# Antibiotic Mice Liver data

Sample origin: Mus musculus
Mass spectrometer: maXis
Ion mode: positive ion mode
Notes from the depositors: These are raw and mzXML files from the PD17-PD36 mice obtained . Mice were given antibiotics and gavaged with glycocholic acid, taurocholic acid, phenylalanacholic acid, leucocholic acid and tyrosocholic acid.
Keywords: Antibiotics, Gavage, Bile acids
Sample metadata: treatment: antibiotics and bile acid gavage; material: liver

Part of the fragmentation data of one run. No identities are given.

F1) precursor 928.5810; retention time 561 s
123.1224:10 184.0711:25 188.0883:11 266.9968:19 268.0034:30 283.9948:100 305.9823:21 472.2477:9 481.1534:11 623.5052:13 625.5170:11 626.5151:14 627.5243:17 671.3657:12

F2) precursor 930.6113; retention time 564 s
184.0759:29 266.9976:34 268.0010:31 281.9875:18 283.9977:100 284.9988:18 305.9818:44 562.2570:10 563.2585:11 625.5108:24 626.5040:13 627.5288:12 628.5775:10 762.4935:10

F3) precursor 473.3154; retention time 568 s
149.0253:5 173.0355:9 175.0361:6 249.0641:32 304.8027:5 305.1282:100 306.1309:21 361.1940:99 362.1895:27 414.2198:5 417.2587:20 418.2537:17

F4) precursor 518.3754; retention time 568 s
249.0659:9 305.0914:4 305.1298:35 306.1428:6 361.1420:6 361.1931:100 362.1934:31 365.1895:3 417.2573:35 418.2635:10 473.3145:11 474.2604:3 474.3159:5

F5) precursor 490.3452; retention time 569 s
148.9974:4 249.0611:10 305.1272:65 306.1249:12 361.1277:5 361.1913:100 362.1658:7 362.1980:14 417.2550:22 418.2545:8

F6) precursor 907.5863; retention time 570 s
184.0714:18 266.9941:10 268.0045:26 269.0104:12 283.0207:18 283.9970:100 284.9987:18 305.9797:55 306.9825:12 599.5015:10 627.5320:17 628.5424:14 904.4837:19 905.4670:11

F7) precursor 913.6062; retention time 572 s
86.0943:9 102.0950:7 104.1089:18 184.0826:7 265.9860:7 266.9956:27 268.0005:13 283.0156:14 283.9983:100 285.0074:7 305.9790:45 310.0116:17 625.5056:6 910.5327:8

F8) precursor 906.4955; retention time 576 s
184.0708:22 266.9901:15 268.0041:57 283.9967:100 285.9875:13 305.9812:73 306.9806:20 322.0122:16 588.2762:12 599.5029:12 600.5010:20 605.5471:25 627.5352:22 628.5445:24

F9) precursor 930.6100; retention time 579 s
184.0732:36 266.9951:22 268.0031:21 284.0011:100 284.9927:17 304.0811:28 305.9827:69 306.9812:28 339.2816:20 625.5195:33 626.5229:25 627.5434:51 628.5577:16 928.4686:21

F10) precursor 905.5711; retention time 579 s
184.0736:16 268.0041:33 269.0046:23 283.0264:15 283.9965:100 285.0023:13 305.9782:40 322.0154:17 599.4932:17 600.5073:25 601.5112:11 605.5464:15 627.5255:29 628.5406:19

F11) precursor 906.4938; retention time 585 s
184.0693:12 268.0002:37 269.0005:26 283.0200:9 283.9978:100 284.9989:15 305.9815:54 324.9906:8 578.2534:8 579.5319:9 605.5633:11 627.4895:9 627.5375:22 628.5393:18

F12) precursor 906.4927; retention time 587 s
104.1058:8 184.0753:11 268.0038:52 269.0061:10 283.9969:100 285.0013:10 305.9817:52 322.0105:28 341.3046:14 562.2591:12 600.5066:15 605.5513:12 606.5546:11 627.5289:17

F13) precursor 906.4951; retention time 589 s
266.9973:10 268.0027:45 269.0034:19 283.0142:13 283.9980:100 284.9965:16 305.9798:36 306.9762:11 322.0095:16 562.2512:10 605.5555:11 627.5349:21 628.5540:10 904.4741:12

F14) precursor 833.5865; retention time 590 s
184.0751:100 185.0771:15 283.9948:7 772.4882:7 830.5576:9 831.5775:7

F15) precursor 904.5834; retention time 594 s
184.0720:11 220.0347:10 265.9900:11 268.0037:68 269.0027:10 281.9792:18 283.9965:100 285.0029:24 305.9819:22 341.2937:11 586.2465:9 599.5389:10 627.5308:24 628.5394:13

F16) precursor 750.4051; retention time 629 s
184.0727:39 322.9875:4 385.2768:5 421.1665:3 709.2775:6 709.3810:100 710.2916:4 710.3810:26 711.3724:37 712.3776:12 731.7432:3

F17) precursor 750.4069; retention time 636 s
184.0736:18 185.0735:3 693.3353:5 709.1973:3 709.3074:5 709.3828:100 710.3840:63 711.3827:57 712.3807:23

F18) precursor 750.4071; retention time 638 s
184.0773:6 709.3828:100 710.3786:53 711.3827:52 712.3800:16

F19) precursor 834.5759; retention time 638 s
146.9802:9 184.0732:100 185.0768:7 185.1305:7 239.0943:11 313.2710:8 355.0730:10 356.0895:6 357.0710:5 360.0323:6 385.2754:6 415.0378:7 650.5768:5 831.6048:5

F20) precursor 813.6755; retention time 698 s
125.0009:5 146.9824:11 149.9755:4 184.0729:100 185.0742:13 282.2777:3 811.6066:4 811.6486:3

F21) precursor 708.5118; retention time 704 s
439.2002:11 495.2668:68 496.2699:22 497.2810:4 551.3259:100 552.3292:32 553.3395:4 607.3115:5 607.3893:99 608.3943:37 609.4041:7 663.4537:64 664.4554:35 665.4679:7

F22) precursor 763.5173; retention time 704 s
100.1158:5 101.0716:44 102.1260:11 152.1097:5 184.0719:100 185.0788:6 254.8311:6 354.0608:7

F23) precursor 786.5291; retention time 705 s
122.1012:5 123.0903:12 124.0858:53 125.0873:10 146.9826:14 184.0727:100 185.0798:8 495.2673:8 551.3317:8 607.3793:8 608.3885:9 609.3909:6 663.4581:7 784.6238:5

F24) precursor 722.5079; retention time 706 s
85.0976:5 439.2047:9 495.2704:20 496.2570:11 551.2930:6 551.3293:23 552.3268:11 607.3868:30 639.4890:7 663.4461:24 664.4531:7 665.4565:9 685.4334:100 686.4324:5

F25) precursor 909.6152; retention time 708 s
124.0863:41 189.1078:5 206.1182:6 206.1397:7 247.1657:100 248.0988:7 248.1698:10 314.7836:6 615.6541:5 685.4267:16 686.3268:5 686.4359:8 708.5076:7

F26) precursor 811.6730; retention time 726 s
146.9867:6 184.0724:100 185.0714:11 626.5908:7 627.5342:6 808.5877:5 809.6511:12
